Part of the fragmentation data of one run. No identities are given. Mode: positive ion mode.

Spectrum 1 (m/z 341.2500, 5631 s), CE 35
323.368	100
121.126	10
173.033	9
247.200	6
299.255	5
169.051	5
135.079	5
163.171	4
305.200	4
142.968	4

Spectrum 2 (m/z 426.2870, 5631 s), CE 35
407.828	100
391.206	56
408.436	50
395.272	40
409.353	26
385.199	25
384.133	19
339.062	15
373.246	15
173.040	14

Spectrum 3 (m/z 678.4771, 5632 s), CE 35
662.446	100
661.555	43
618.359	9
536.387	6
335.074	5
309.056	4
353.334	4
221.192	3
617.297	3
336.277	3

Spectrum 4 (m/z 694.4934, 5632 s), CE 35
663.379	100
607.414	9

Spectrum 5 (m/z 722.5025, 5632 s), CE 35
706.319	100
707.345	52
336.167	8
663.619	5
670.367	5
352.709	5
354.352	4
309.260	4
318.226	4
692.527	4

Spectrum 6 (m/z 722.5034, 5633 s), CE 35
706.250	100
705.357	89
662.164	11
291.252	11
335.379	6
336.019	5
235.001	4
292.287	4
618.371	4
308.924	4

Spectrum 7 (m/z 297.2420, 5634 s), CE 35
279.150	100
239.104	16
197.057	6
153.023	5
139.103	4
261.318	4
211.123	3
255.235	3
203.199	3

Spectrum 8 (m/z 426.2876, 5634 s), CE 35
408.418	100
357.416	32
241.125	21
319.821	19
261.223	16
339.206	15
378.317	14
371.407	14
154.806	14
391.467	12

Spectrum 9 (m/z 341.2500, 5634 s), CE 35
323.323	100
305.227	8
247.307	6
173.060	5
121.005	4
169.080	3
159.102	3
135.135	3
211.070	2
183.171	2

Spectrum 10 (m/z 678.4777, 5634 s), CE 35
662.393	100
661.451	33
536.116	3
599.976	3
380.322	3
468.343	2

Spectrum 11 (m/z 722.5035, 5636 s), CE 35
706.360	100
705.310	74
292.217	13
279.050	10
381.326	8
617.669	8
555.590	8
580.475	6
327.326	6
248.152	2

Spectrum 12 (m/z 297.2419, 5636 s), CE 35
279.152	100
239.100	11
197.083	5
261.292	4
221.189	3
153.079	3
138.888	2

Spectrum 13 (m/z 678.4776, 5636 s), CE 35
662.387	100
661.316	32
618.325	5
291.112	4
334.916	3
308.892	3
574.339	2
289.233	2
300.030	2
354.232	2

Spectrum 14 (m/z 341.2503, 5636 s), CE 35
323.262	100
305.225	13
247.287	10
173.173	9
169.037	7
211.004	6
143.190	4
217.046	4
187.080	4
189.056	4

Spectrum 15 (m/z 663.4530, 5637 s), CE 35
607.424	100
551.410	54
495.188	6
606.741	6

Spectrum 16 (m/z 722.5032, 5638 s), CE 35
705.311	100
706.295	61
335.172	6
618.364	5
265.073	5
336.221	4
579.724	4
309.000	3
353.304	3
687.149	3

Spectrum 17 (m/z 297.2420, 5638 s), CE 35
279.113	100
239.125	14
139.001	7
196.970	7
221.050	3
255.320	2
169.069	2

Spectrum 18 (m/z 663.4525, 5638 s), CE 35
607.479	100
551.309	50
495.220	6
299.303	2

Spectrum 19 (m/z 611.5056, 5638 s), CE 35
467.533	100
484.957	25
383.396	23
356.086	4
400.878	4
267.037	4
593.738	3
354.982	3

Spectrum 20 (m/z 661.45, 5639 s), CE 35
291.169	100
643.174	65
261.230	51
235.299	49
299.309	41
335.326	37
265.021	32
422.788	29
495.079	26
569.169	25

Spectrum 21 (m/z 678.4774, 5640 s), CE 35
663.316	100
662.321	88
578.341	10
645.165	7
291.224	6
309.234	5
557.308	5
301.182	4
275.994	4
537.150	4

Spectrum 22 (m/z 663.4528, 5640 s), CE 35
607.314	100
551.345	57
495.499	6

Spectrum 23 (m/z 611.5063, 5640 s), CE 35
467.483	100
485.112	25
355.042	9
401.429	5
507.082	3
593.690	3
356.986	2
473.164	2
592.975	2

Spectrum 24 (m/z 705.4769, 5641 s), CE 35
291.289	100
353.341	84
617.126	81
642.397	66
658.809	64
335.332	62
513.060	59
573.425	58
434.057	46
485.086	41

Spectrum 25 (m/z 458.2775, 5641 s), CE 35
412.124	100
440.239	77
372.729	65
356.214	57
386.681	50
404.072	47
423.822	39
370.204	36
441.254	32
427.032	28

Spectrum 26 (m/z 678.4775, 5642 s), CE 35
661.292	100
291.304	7
334.981	6
617.339	4
535.150	4
317.290	3
529.243	2
309.016	2

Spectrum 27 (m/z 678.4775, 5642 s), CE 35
662.331	100
663.298	86
542.735	20
309.693	8
297.940	7
627.644	6
293.228	6
335.994	6
612.845	5
236.254	5

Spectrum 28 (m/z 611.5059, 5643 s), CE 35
467.458	100
383.331	28
485.221	19
356.045	7
507.522	7
354.952	6
593.299	6
401.198	5
527.547	5
267.245	3

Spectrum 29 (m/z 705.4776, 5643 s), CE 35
463.451	100
615.241	90
247.259	88
342.955	64
353.178	51
261.178	51
688.029	48
485.431	47
526.887	46
423.442	36

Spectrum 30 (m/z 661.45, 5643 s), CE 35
291.154	100
617.547	94
262.755	39
323.288	39
335.315	31
629.101	30
643.368	29
196.853	29
491.179	28
415.774	26

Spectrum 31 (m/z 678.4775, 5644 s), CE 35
661.371	100
291.156	8
335.174	4
378.816	4
617.260	3
573.269	3
308.949	3
265.149	3
554.883	3
511.196	2

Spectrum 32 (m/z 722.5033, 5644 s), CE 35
705.381	100
291.297	8
335.319	5
617.454	5
353.260	4
661.374	3
309.123	3
529.153	3
397.174	3
441.313	2

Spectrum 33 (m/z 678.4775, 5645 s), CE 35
663.441	100
662.339	63
644.235	8
574.400	5
638.379	5
279.250	4
535.232	4
336.225	4
292.361	4
645.370	3

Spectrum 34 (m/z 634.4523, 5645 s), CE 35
617.339	100
542.404	7
397.024	3
529.379	3
279.299	2
317.106	2

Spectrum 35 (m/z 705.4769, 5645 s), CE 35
290.872	100
529.501	58
350.813	45
658.886	38
661.361	35
567.216	33
304.956	24
281.058	21
397.038	16
644.818	15

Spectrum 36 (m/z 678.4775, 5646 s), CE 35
661.394	100
291.275	6
535.272	5
335.108	4
617.545	2
264.976	2

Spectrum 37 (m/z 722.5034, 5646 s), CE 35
705.366	100
335.152	8
579.320	8
291.258	6
617.195	6
221.119	5
297.013	3
661.482	3
319.238	3
573.518	3

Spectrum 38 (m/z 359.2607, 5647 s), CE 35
341.296	100
251.305	32
265.285	13
315.347	5
323.298	4

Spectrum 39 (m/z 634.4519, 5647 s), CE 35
617.360	100
491.351	12
291.304	5
335.038	5
529.211	5
616.754	4
322.939	3
573.416	3
598.372	3
235.020	3

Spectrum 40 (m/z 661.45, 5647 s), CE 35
617.299	100
291.254	85
643.305	63
535.330	54
422.840	39
335.314	36
644.549	32
642.542	32
261.168	28
305.317	26

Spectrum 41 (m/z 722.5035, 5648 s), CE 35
705.300	100
661.278	6
469.233	4
291.200	3
317.205	3
265.233	3
279.274	2

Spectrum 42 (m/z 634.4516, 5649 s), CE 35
617.282	100
291.341	5
491.159	4
529.268	4
485.303	3
335.055	3
221.203	3
573.172	3
235.108	3
309.199	2

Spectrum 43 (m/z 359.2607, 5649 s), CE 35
341.357	100
251.241	31
265.257	11
247.313	5
315.367	3
323.259	3

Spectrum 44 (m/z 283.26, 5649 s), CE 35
265.241	100
224.939	21
121.120	9
95.035	8
239.135	6
183.027	6
108.978	6
137.112	5
197.182	5
114.937	5

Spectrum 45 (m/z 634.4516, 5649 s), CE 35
618.452	100
617.753	18
600.338	9
498.542	6
530.523	6
512.416	5
290.351	4
300.244	4
616.893	4
589.434	4

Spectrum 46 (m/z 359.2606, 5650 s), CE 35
341.251	100
251.280	42
265.309	11
233.172	3
323.284	3
191.193	2
315.267	2

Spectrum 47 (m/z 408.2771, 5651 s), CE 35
390.279	100
359.003	93
390.887	54
367.282	35
295.132	31
219.277	21
331.090	21
147.069	20
343.183	18
377.362	17

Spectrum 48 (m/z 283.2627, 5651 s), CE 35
265.203	100
247.298	43
225.007	13
121.117	10
135.152	9
94.965	6
165.194	5
96.889	5
123.040	5
223.177	5

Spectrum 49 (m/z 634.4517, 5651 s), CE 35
618.462	100
617.557	29
574.342	11
219.193	5
492.503	4
530.273	4
336.266	4
494.327	3
292.287	3
493.603	2

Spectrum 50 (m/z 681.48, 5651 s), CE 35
664.395	100
663.323	52
619.422	9
265.208	8
627.647	6
549.499	5
561.594	4
605.520	4
298.335	4
324.995	4

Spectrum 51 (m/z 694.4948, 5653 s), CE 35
663.440	100
607.384	8

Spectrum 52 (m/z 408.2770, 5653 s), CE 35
390.366	100
358.964	44
341.357	37
355.165	34
352.077	28
373.069	19
304.140	17
319.379	17
183.003	17
189.229	16

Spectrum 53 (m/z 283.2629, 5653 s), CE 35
265.182	100
247.301	29
135.075	11
149.059	9
164.882	9
191.226	9
224.947	8
171.180	8
151.053	7
95.016	6

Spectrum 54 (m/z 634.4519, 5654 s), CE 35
618.387	100
617.239	28
574.598	6
336.073	3
280.201	3
378.932	3
318.111	3
423.979	3
292.293	3
334.903	2

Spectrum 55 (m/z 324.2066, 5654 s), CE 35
268.152	100
212.158	2

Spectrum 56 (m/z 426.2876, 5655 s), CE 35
408.138	100
359.022	23
398.332	18
395.323	15
384.814	15
402.831	14
390.397	13
309.286	13
355.321	12
322.661	9

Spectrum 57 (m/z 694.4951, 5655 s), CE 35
663.456	100
607.342	6

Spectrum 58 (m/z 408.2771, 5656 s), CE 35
390.288	100
343.139	48
367.091	31
263.303	14
302.013	12
391.136	10
359.254	10
327.132	7
171.128	6
330.391	5

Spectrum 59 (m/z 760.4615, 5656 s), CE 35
743.364	100
639.203	23
742.612	17
329.283	10
549.127	9
567.239	8
252.983	6
417.104	5
373.218	5
737.418	4

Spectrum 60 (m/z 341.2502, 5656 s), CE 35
325.234	100
307.222	5
259.227	3
108.905	2
311.225	2
247.240	2
137.042	2

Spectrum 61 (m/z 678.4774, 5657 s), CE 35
662.400	100
661.312	47
291.211	6
335.164	3
618.472	3
279.301	3
336.008	2
536.398	2
309.260	2

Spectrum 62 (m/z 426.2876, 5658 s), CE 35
408.080	100
339.382	21
380.327	16
391.269	16
382.300	13
357.185	12
390.360	12
377.284	11
372.288	10
171.073	8

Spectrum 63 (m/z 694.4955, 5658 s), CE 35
663.442	100
607.458	5

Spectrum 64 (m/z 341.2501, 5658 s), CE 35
323.241	100
173.052	8
305.273	5
135.149	4
299.159	4
247.199	4
210.900	4
295.304	3
143.024	3
159.049	2

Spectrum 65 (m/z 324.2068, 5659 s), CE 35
268.174	100

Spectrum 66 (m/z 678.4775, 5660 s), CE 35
662.376	100
661.489	43
536.208	9
618.187	7
291.269	6
335.358	4
574.270	3
538.618	2
535.079	2
372.235	2

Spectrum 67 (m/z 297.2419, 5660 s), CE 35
279.238	100
239.231	8
197.094	7
152.928	4
221.175	4
139.031	3
261.154	2

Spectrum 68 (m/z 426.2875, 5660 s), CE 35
408.161	100
341.370	23
281.276	19
222.264	15
389.759	15
372.694	14
323.387	11
380.452	10
189.088	10
299.186	10

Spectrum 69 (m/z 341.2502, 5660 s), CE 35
323.240	100
247.273	10
305.353	10
187.064	9
245.291	6
211.010	5
173.031	5
120.932	4
295.101	4
159.133	3

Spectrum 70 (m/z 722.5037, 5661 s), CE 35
706.367	100
705.284	44
291.103	7
292.273	7
221.034	6
335.239	5
661.282	5
335.992	4
380.310	4
394.337	4

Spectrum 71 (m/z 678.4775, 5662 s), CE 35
662.338	100
661.522	47
536.401	6
336.091	5
309.118	5
292.231	5
574.182	5
617.613	5
618.542	4
291.192	4

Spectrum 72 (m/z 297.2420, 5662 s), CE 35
279.136	100
239.130	10
197.114	5
237.187	4
135.069	3
211.213	2

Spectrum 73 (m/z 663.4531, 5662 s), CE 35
607.419	100
551.283	38
495.482	4
645.654	2
551.889	2

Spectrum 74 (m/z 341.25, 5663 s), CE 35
323.385	100
297.203	7
295.280	6
134.990	5
210.899	4
296.150	3
130.973	3
154.821	3
223.210	3
231.182	3

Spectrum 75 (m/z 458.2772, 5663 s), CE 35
440.050	100
449.457	63
412.274	53
440.770	50
388.008	44
441.393	43
378.160	25
153.056	19
145.030	18
226.047	15

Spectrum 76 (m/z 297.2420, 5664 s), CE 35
279.145	100
239.211	11
197.070	7
261.329	4
139.042	3
153.022	2

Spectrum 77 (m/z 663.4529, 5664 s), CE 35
607.408	100
551.265	42
495.310	5
551.876	3

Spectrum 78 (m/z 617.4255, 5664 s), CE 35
529.207	100
471.735	100
491.218	89
260.816	81
273.727	71
279.019	57
375.415	51
573.303	49
599.304	46
485.295	46

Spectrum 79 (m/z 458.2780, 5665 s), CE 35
440.398	100
439.413	42
409.378	36
441.256	28
425.992	25
173.094	20
405.292	16
181.178	12
204.071	11
327.347	11

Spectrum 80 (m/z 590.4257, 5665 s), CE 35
573.228	100
485.515	5
291.168	5
573.867	4
555.028	4
317.206	3
379.256	3
335.197	3
529.201	3
220.870	3

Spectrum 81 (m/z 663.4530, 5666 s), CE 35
607.340	100
551.377	54
495.434	5
645.997	2

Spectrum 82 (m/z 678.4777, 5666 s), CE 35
663.256	100
662.153	44
292.219	11
448.453	9
619.152	7
317.230	4
425.307	3
574.250	3
556.883	3
318.235	3

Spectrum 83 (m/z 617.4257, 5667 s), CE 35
335.171	100
291.197	84
529.170	84
463.085	75
491.277	75
573.310	69
316.967	38
468.846	36
246.994	32
460.867	26

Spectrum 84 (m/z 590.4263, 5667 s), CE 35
573.412	100
572.790	25
529.215	6
291.341	6
554.863	5
447.092	5
322.794	4

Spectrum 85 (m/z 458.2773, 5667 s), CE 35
439.928	100
441.277	58
409.282	18
165.048	13
386.650	13
423.340	12
398.339	11
397.214	8
207.142	7
270.010	7

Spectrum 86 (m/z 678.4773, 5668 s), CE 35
661.284	100
535.187	11
292.944	7
617.600	5
279.142	4
308.984	4
265.145	3
291.064	3
335.219	3
379.153	3

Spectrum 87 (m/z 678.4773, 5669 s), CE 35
663.345	100
662.254	39
619.288	20
437.428	16
397.151	13
671.940	11
613.000	10
292.070	7
235.129	6
353.418	6

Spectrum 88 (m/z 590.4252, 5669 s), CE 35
573.325	100
447.298	5
291.270	4
529.342	3
485.036	2

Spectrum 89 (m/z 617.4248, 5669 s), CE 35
291.298	100
334.927	88
529.284	49
525.049	49
324.258	45
599.539	40
295.207	40
265.076	38
299.123	35
491.331	35

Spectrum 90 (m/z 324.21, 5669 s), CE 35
268.211	100

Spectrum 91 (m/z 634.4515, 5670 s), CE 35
617.376	100
291.312	5
335.070	5
491.281	4
529.360	3
573.200	3

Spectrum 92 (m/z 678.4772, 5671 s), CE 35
661.355	100
291.318	7
660.749	7
573.180	6
535.315	4
617.418	4
335.108	3
309.075	3
529.283	3
379.091	2

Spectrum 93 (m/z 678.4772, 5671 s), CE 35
663.225	100
662.200	23
537.359	8
335.300	8
397.249	6
624.654	5
443.473	5
467.253	5
530.172	5
292.253	5

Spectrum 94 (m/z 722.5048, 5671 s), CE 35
705.568	100
704.951	60
579.553	11
485.409	9
597.455	9
291.028	8
617.549	8
535.247	7
255.047	7
605.267	6

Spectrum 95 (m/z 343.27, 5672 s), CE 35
325.177	100
307.285	3
189.071	3
263.023	3
150.981	2
269.093	2

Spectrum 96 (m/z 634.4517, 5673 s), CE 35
617.388	100
335.227	6
291.201	6
491.155	5
529.174	5
309.041	4
573.173	3
264.923	2
317.298	2
599.085	2

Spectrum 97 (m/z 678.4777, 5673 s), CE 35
661.422	100
660.761	11
291.297	6
617.366	5
573.292	4
335.172	4
535.259	3

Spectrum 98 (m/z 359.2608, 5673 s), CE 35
341.302	100
251.278	31
265.283	10
315.142	4
253.264	2
134.999	2

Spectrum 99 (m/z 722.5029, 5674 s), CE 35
705.266	100
562.975	18
580.652	17
446.987	16
579.265	15
686.227	9
392.421	8
589.684	6
586.495	3

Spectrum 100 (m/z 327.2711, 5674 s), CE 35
310.244	100
297.155	20
250.165	11
292.231	7
279.173	7
282.255	7
227.831	5
214.232	5
249.193	3
111.029	3

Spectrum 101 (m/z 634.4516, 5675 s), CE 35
617.238	100
291.257	6
335.100	4
573.251	3
491.185	2

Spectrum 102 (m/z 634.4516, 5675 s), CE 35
618.318	100
617.391	5
336.158	5
291.306	3
220.829	3
574.509	3
529.749	3
600.403	3
392.964	3
530.475	2

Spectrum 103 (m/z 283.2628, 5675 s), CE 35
265.187	100
247.159	42
199.005	7
170.936	7
149.080	6
227.111	6
153.085	5
121.091	4
134.988	4
241.078	4

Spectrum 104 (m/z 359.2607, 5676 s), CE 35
341.341	100
251.169	27
265.161	20
247.256	5
315.296	5
323.327	3
312.977	3

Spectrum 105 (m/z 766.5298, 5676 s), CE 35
749.388	100
623.228	12
692.397	10
631.632	9
501.104	9
493.719	8
335.332	4
580.613	4
661.105	4
731.254	3

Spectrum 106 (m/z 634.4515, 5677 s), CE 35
618.300	100
617.210	29
334.894	5
336.173	4
530.311	4
574.473	3
492.200	3
291.276	3
573.802	3
599.352	2

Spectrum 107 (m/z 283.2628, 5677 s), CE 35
265.172	100
247.248	44
94.957	7
149.163	6
227.102	6
199.096	6
134.979	6
177.052	5
163.147	4
123.089	4

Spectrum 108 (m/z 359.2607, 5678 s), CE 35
341.233	100
251.273	35
265.293	11
247.153	6
323.358	4
233.232	4

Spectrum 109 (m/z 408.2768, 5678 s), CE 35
390.158	100
359.174	67
355.070	65
265.245	49
373.385	46
341.086	43
343.386	37
372.412	36
362.149	34
199.221	30

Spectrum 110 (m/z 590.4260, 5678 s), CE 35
574.385	100
573.058	18
486.660	14
234.970	6
547.272	4
448.151	3
291.073	2
530.328	2

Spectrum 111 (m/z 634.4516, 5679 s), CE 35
618.417	100
617.388	48
292.360	6
574.017	6
336.197	6
530.312	4
335.062	4
291.143	3
492.211	3
353.395	3

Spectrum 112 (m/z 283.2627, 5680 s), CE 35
265.281	100
247.154	48
213.150	11
185.038	8
191.065	7
108.993	7
225.001	6
241.271	6
227.193	6
149.037	5

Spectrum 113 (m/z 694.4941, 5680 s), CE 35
663.367	100
607.493	3

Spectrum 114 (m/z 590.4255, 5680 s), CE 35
574.389	100
573.273	76
448.355	12
308.973	5
292.236	5
340.176	4
486.741	4
422.821	3
438.926	3
327.145	3

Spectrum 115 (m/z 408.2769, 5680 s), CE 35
390.206	100
391.228	47
376.669	20
350.356	19
368.222	15
173.007	14
313.013	12
358.418	11
146.897	10
341.411	9

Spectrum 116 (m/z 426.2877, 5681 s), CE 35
408.219	100
357.202	34
400.715	28
263.168	16
380.424	15
341.207	15
290.821	14
352.767	14
395.345	12
409.444	12

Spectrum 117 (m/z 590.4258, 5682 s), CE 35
574.310	100
573.312	14
292.071	4
380.084	4
291.146	4
450.218	3
486.270	2

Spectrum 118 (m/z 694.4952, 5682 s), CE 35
663.494	100
662.890	11
607.459	6
676.387	2

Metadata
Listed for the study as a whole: food metagenome, blank sample
Mass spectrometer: LTQ-FT (Thermo Fisher Scientific)
Run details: organism: food metagenome; food: Liquid milk
Project: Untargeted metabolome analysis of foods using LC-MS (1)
